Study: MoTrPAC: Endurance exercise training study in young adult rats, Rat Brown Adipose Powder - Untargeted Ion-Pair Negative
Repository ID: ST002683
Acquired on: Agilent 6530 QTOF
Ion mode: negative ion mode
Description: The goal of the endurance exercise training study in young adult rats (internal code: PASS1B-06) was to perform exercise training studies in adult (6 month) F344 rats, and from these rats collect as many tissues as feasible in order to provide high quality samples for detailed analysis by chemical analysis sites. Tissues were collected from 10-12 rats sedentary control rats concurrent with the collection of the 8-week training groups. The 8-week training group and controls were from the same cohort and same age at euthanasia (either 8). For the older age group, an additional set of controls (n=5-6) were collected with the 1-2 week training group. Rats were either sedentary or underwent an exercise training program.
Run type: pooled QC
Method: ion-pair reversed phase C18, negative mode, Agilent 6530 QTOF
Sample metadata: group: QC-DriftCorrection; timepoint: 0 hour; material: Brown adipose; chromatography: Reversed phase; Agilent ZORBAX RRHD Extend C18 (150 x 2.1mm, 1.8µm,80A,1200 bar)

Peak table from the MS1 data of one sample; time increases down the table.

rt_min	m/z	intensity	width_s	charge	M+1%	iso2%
5.57	362.291	2.5e3	5	-	-	-
5.57	380.923	2.2e3	28	-	-	-
5.59	355.041	1.0e4	6	-	-	-
5.59	388.979	8.7e3	6	-	-	-
5.59	385.972	7.5e3	5	-	-	-
5.59	386.979	6.5e3	6	-	-	-
5.59	431.029	5.9e3	6	-	-	-
5.59	189.957	5.8e3	56	-	-	-
5.59	390.971	5.5e3	6	-	-	-
5.59	403.981	5.2e3	5	-	-	-
5.59	467.974	5.1e3	6	-	-	-
5.59	645.053	4.4e3	4	-	-	-
5.59	621.977	4.4e3	5	1	51	-
5.59	560.177	4.0e3	9	-	-	-
5.59	603.003	3.3e3	4	-	-	-
5.59	561.931	3.1e3	5	-	-	-
5.59	865.093	2.7e3	4	-	-	-
5.59	366.923	2.4e3	50	-	-	-
5.59	442.073	2.3e3	4	-	-	-
5.59	578.187	2.2e3	8	-	-	-
5.59	357.018	2.2e3	4	-	-	-
5.59	651.069	2.1e3	4	-	-	-
5.61	102.976	1.1e4	7	-	-	-
5.61	422.932	7.0e3	38	-	-	-
5.61	433.177	6.6e3	5	1	28	-
5.61	473.000	5.6e3	4	-	-	-
5.61	558.162	4.7e3	7	-	-	-
5.61	263.994	4.4e3	25	-	-	-
5.61	391.166	3.7e3	5	-	-	-
5.61	214.989	3.3e3	4	-	-	-
5.61	465.065	2.7e3	6	-	-	-
5.61	549.972	2.3e3	6	1	48	-
5.61	289.993	2.2e3	40	-	-	-
5.61	559.933	2.1e3	6	-	-	-
5.62	363.920	4.7e3	16	-	-	-
5.62	485.033	3.7e3	4	-	-	-
5.62	576.173	3.4e3	6	-	-	-
5.62	408.943	2.9e3	5	-	-	-
5.62	464.920	2.2e3	27	-	-	-
5.64	232.976	7.6e3	14	-	-	-
